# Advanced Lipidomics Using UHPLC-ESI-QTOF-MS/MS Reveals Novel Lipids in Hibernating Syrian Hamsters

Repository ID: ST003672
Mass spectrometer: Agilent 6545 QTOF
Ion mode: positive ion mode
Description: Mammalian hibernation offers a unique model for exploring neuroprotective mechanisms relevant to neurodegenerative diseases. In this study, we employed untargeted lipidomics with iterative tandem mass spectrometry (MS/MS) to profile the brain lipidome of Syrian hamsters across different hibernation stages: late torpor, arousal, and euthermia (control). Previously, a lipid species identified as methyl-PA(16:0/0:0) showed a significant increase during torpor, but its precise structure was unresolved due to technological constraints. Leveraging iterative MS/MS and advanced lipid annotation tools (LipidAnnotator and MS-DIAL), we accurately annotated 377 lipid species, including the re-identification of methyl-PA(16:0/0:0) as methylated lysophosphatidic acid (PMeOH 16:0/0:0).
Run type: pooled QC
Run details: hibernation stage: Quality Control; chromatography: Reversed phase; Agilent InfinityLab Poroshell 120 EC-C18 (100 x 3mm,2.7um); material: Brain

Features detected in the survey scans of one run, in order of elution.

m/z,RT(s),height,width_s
452.394,38,1.1e3,12
443.305,40,1.8e3,4
457.320,40,1.3e3,3
540.446,40,1.0e3,28
343.053,41,8.7e3,4
158.045,42,6.7e3,4
277.104,42,6.0e3,3
241.081,42,5.8e3,4
276.143,42,4.3e3,4
324.059,42,3.9e3,4
206.102,43,3.8e3,3
348.071,43,3.8e3,5
101.071,43,3.6e3,5
243.027,43,3.4e3,3
127.039,43,3.2e3,3
204.088,43,2.7e3,4
109.029,43,2.3e3,4
110.072,43,1.6e3,4
112.051,43,1.6e3,9
202.107,43,1.6e3,4
172.096,43,1.5e3,5
496.421,43,1.2e3,16
152.071,43,1.1e3,6
608.385,44,8.9e3,3
652.411,44,8.1e3,3
283.019,44,8.1e3,4
164.127,44,4.2e3,5
204.123,44,3.9e3,7
115.050,44,2.7e3,3
432.280,45,6.9e3,6
717.367,45,6.3e3,3
169.059,45,5.3e3,5
388.254,45,4.7e3,6
291.070,45,4.6e3,3
104.993,45,4.3e3,4
172.031,45,3.3e3,4
140.069,45,2.7e3,6
229.979,45,2.7e3,4
128.018,45,2.4e3,3
203.053,45,2.3e3,3
199.991,45,2.2e3,3
371.108,45,2.2e3,3
225.034,45,1.6e3,3
322.055,45,1.4e3,4
116.071,46,8.9e3,6
300.946,46,8.2e3,3
284.973,46,6.7e3,3
231.939,46,6.5e3,4
112.896,46,6.5e3,4
218.944,46,5.4e3,3
215.965,46,4.9e3,5
165.967,46,4.9e3,3
265.212,46,4.6e3,4
159.028,46,3.8e3,3
382.949,46,3.4e3,3
193.983,46,3.2e3,5
398.924,46,3.0e3,3
228.953,46,2.8e3,3
138.939,46,2.8e3,4
234.939,46,2.7e3,3
367.158,46,2.7e3,5
151.951,46,2.6e3,4
245.954,46,2.6e3,5
114.893,46,2.5e3,4
224.987,46,2.4e3,4
165.987,46,2.1e3,4
296.066,46,1.8e3,7
210.894,46,1.6e3,4
503.334,46,1.4e3,6
261.929,46,1.4e3,4
223.973,46,1.3e3,5
489.317,46,1.2e3,5
547.361,46,1.1e3,5
313.941,46,1.0e3,4
209.014,46,9.5e2,5
591.387,46,9.0e2,4
256.978,46,8.3e2,5
241.965,46,7.7e2,4
577.371,46,7.5e2,5
316.921,47,6.3e3,4
175.002,47,5.0e3,6
108.946,47,4.6e3,6
247.913,47,3.6e3,5
234.917,47,3.4e3,4
200.068,47,3.2e3,5
320.975,47,2.9e3,16
181.962,47,2.8e3,4
209.956,47,2.8e3,6
276.905,47,2.7e3,4
195.978,47,2.6e3,4
332.895,47,2.1e3,4
491.299,47,1.5e3,7
136.075,47,1.4e3,7
140.053,47,1.4e3,4
476.985,47,1.3e3,4
110.035,47,1.3e3,6
463.266,47,1.2e3,4
226.867,47,1.1e3,5
327.201,47,1.1e3,8
214.956,47,1.0e3,5
